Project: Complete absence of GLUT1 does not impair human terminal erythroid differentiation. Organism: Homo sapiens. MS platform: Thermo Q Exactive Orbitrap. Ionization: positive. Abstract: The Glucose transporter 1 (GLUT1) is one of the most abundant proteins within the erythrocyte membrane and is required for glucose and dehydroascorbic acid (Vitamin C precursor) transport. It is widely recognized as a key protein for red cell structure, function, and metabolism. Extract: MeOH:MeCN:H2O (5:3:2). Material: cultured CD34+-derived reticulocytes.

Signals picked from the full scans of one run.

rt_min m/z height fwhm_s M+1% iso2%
4.14 145.9296 8.0e4 23 - -
4.14 263.8647 4.0e4 7 - -
4.14 226.9543 2.8e4 6 - -
4.14 97.0157 2.4e4 6 - -
4.14 224.8814 2.2e4 7 - -
4.14 143.9968 1.5e4 2 - -
4.14 171.9928 2.2e5 16 - -
4.14 133.9747 1.0e5 16 - -
4.14 295.8963 2.5e4 13 - -
4.14 239.9053 2.4e4 7 - -
4.14 138.9643 2.3e4 5 - -
4.14 156.9824 2.1e4 20 - -
4.15 156.9659 1.3e5 29 - -
4.15 92.0069 5.1e4 5 - -
4.15 116.9678 2.5e4 3 - -
4.15 194.1174 2.2e4 6 - -
4.15 662.0070 2.1e4 7 - -
4.15 313.9050 1.7e4 6 - -
4.15 275.8885 1.7e4 6 - -
4.17 159.9649 6.1e4 17 - -
4.17 526.9533 3.5e4 10 - -
4.17 306.8928 2.2e4 5 - -
4.17 239.8887 2.1e4 4 - -
4.17 158.0811 1.8e4 3 - -
4.18 462.1460 2.7e4 24 - -
4.19 236.9384 7.6e4 26 - -
4.19 191.9345 2.5e4 3 - -
4.19 203.9517 2.2e4 5 - -
4.19 295.1100 1.8e4 3 - -
4.19 147.9449 1.8e4 3 - -
4.20 201.0081 1.8e4 2 - -
4.21 208.9436 4.4e4 33 - -
4.21 108.5179 2.9e4 20 - -
4.21 140.9664 1.7e4 9 - -
4.21 173.9847 1.7e4 33 - -
4.21 156.9748 1.5e4 3 - -
4.22 87.5061 7.6e4 4 - -
4.22 195.9120 1.6e4 27 - -
4.22 141.9354 1.5e4 4 - -
4.22 185.1536 1.6e4 4 - -
4.23 122.0715 4.6e4 9 - -
4.24 100.9575 2.6e4 3 - -
4.24 187.9598 2.3e4 13 - -
4.24 138.9643 1.5e4 3 - -
4.24 112.5201 2.5e4 6 - -
4.25 117.0281 2.1e4 3 - -
4.26 90.0013 1.3e4 2 - -
4.28 167.0703 1.7e4 10 - -
4.28 148.0184 1.3e4 5 - -
4.28 151.1117 1.2e4 4 - -
4.28 125.0599 1.4e4 8 - -
4.28 224.8813 1.3e4 5 - -
4.30 88.5038 1.8e4 5 - -
4.30 137.1324 1.4e4 3 - -
4.30 114.9484 1.4e4 5 - -
4.30 234.9330 1.3e4 6 - -
4.30 192.9793 1.2e4 2 - -
4.30 141.9354 1.2e4 4 - -
4.31 78.9997 8.5e4 4 - -
4.31 126.1028 3.0e4 10 - -
4.31 629.1943 1.4e4 7 - -
4.31 163.9979 1.4e4 39 - -
4.32 199.1691 1.4e4 5 - -
4.33 311.4530 2.0e4 3 - -
4.33 177.9557 1.5e4 33 - -
4.33 248.9003 1.3e4 10 - -
4.33 130.1228 1.1e4 3 - -
4.33 78.5012 3.3e4 9 - -
4.33 96.0450 1.4e4 3 - -
4.33 201.9719 1.4e4 32 - -
4.33 170.9730 1.3e4 4 - -
4.33 150.0141 1.2e4 3 - -
4.34 281.8753 1.4e4 6 - -
4.34 120.9652 1.3e4 15 - -
4.34 110.0716 1.2e4 5 - -
4.35 97.0100 2.1e4 21 - -
4.35 285.9169 1.9e4 27 - -
4.35 405.0089 1.4e4 10 - -
4.35 275.8886 1.3e4 3 - -
4.35 149.9528 1.3e4 13 - -
4.35 149.9611 1.6e4 27 - -
4.38 78.9997 6.4e4 3 - -
4.39 192.9794 1.2e4 5 - -
4.39 184.1444 1.1e4 2 - -
4.39 181.9926 1.0e4 13 - -
4.41 110.5221 4.9e4 5 - -
4.41 234.9472 1.1e4 2 - -
4.41 88.5038 1.5e4 8 - -
4.41 281.8752 1.0e4 8 - -
4.42 140.9662 9.2e3 3 - -
4.43 206.0666 1.0e4 13 - -
4.44 151.9407 1.2e4 5 - -
4.44 85.0893 1.0e4 7 - -
4.44 211.1326 1.0e4 7 - -
4.45 172.0183 9.0e3 4 - -
4.46 229.1797 1.1e4 6 - -
4.46 538.1632 1.0e4 7 - -
4.46 125.9724 9.5e3 2 - -
4.46 137.0595 9.4e3 4 - -
4.48 156.9746 1.1e4 9 - -
4.48 170.9731 1.0e4 4 - -
4.49 151.1480 9.4e3 28 - -
4.49 133.1013 9.3e3 13 - -
4.50 267.9008 1.0e4 4 - -
4.50 221.1536 8.8e3 14 - -
4.52 184.1444 1.1e4 16 - -
4.52 97.0766 8.6e3 5 - -
4.54 208.9819 8.4e3 4 - -
4.54 90.0091 3.9e4 9 - -
4.54 234.9473 1.1e4 24 - -
4.54 759.2215 1.1e4 10 - -
4.54 307.2114 9.0e3 4 - -
4.55 110.0717 1.0e4 15 - -
4.55 103.0870 9.6e3 7 - -
4.55 140.9661 8.6e3 5 - -
4.56 197.1032 1.4e4 14 - -
4.56 97.0289 1.2e4 9 - -
4.56 96.0562 9.7e3 12 - -
4.56 186.1852 8.6e3 7 - -
4.56 103.0507 8.5e3 4 - -
4.57 238.1296 1.1e4 7 - -
4.57 168.9896 9.4e3 5 - -
4.57 187.1341 8.8e3 5 - -
4.58 192.9795 1.0e4 13 - -
4.58 481.9556 8.8e3 5 - -
4.59 97.0100 1.4e4 6 - -
4.59 112.0066 9.7e3 26 - -
4.59 70.5151 9.5e3 3 - -
4.59 166.9430 9.1e3 13 - -
4.59 117.0913 8.9e3 11 - -
4.59 163.0753 1.0e4 14 - -
4.59 119.0858 9.2e3 20 - -
4.61 151.0417 9.6e3 5 - -
4.61 195.1379 8.3e3 10 - -
4.62 611.1848 8.4e3 17 - -
4.64 111.1173 1.0e4 21 - -
4.64 704.2113 9.5e3 14 - -
4.64 74.0690 9.1e3 10 - -
4.64 97.0290 8.6e3 4 - -
4.65 88.1128 1.3e4 14 - -
4.65 152.0473 8.5e3 4 - -
4.66 743.1943 9.5e3 6 - -
4.66 165.0911 8.1e3 5 - -
4.66 139.0502 1.1e4 8 - -
4.66 103.0395 8.2e3 4 - -
4.66 198.0008 7.3e3 5 - -
4.68 83.0499 1.1e4 8 - -
4.68 70.9427 9.0e3 4 - -
4.68 85.0849 8.1e3 11 - -
4.69 151.0755 1.1e4 31 - -
4.69 684.2024 1.0e4 15 - -
4.69 152.0706 8.8e3 5 - -
4.70 97.0098 1.4e4 4 - -
4.70 269.2108 1.1e4 18 - -
4.70 229.1798 1.0e4 12 - -
4.70 155.0703 9.9e3 13 - -
4.70 182.1176 9.2e3 12 - -
4.70 173.0781 8.5e3 4 - -
4.70 128.1070 8.2e3 7 - -
4.71 115.9644 1.4e5 2 - -
4.71 88.5039 1.1e4 8 - -
4.71 213.1847 1.0e4 21 - -
4.71 217.0658 1.0e4 3 - -
4.71 259.1116 9.4e3 6 - -
4.71 141.9355 8.2e3 9 - -
4.72 181.9927 8.5e3 7 - -
4.72 165.0911 8.6e3 6 - -
4.72 70.0741 8.1e3 4 - -
4.74 97.0098 1.3e4 7 - -
4.75 90.0090 2.8e4 5 - -
4.75 141.0658 8.2e3 6 - -
4.76 131.9700 7.8e3 3 - -
4.77 172.1694 8.3e3 5 - -
4.78 101.0120 1.2e4 8 - -
4.78 168.9194 8.8e3 4 - -
4.80 149.9528 1.2e4 18 - -
4.80 226.9545 9.8e3 4 - -
4.80 177.0644 8.9e3 4 - -
4.80 97.0290 8.7e3 7 - -
4.80 195.1221 8.5e3 14 - -
4.80 146.0811 8.0e3 4 - -
4.80 173.1172 7.8e3 4 - -
4.81 152.0705 1.0e4 6 - -
4.81 147.0763 9.2e3 5 - -
4.81 207.9852 9.1e3 5 - -
4.81 153.9591 8.6e3 8 - -
4.81 119.0818 8.4e3 3 - -
4.81 103.0507 7.9e3 4 - -
4.83 97.0100 1.2e4 8 - -
4.85 90.0090 3.1e4 6 - -
4.85 195.1380 8.8e3 6 - -
4.85 130.0170 8.4e3 4 - -
4.85 172.0184 8.1e3 7 - -
4.87 152.0473 9.2e3 6 - -
4.87 187.1341 7.8e3 4 - -
4.88 121.0287 8.2e3 5 - -
4.88 380.2559 8.0e3 6 - -
4.90 78.5012 8.4e3 5 - -
4.91 97.0290 8.4e3 3 - -
4.91 198.0008 7.7e3 4 - -
4.91 83.9305 7.7e3 3 - -
4.91 213.1485 7.5e3 4 - -
4.91 630.1914 7.4e3 9 - -
4.91 70.0741 6.9e3 6 - -
4.92 112.0066 7.0e3 3 - -
4.93 211.1327 8.8e3 4 - -
4.93 103.0395 8.7e3 5 - -
4.94 103.0507 8.2e3 4 - -
4.96 429.0883 9.5e3 4 - -
4.97 173.1171 7.5e3 7 - -
4.98 115.9644 1.1e5 3 - -
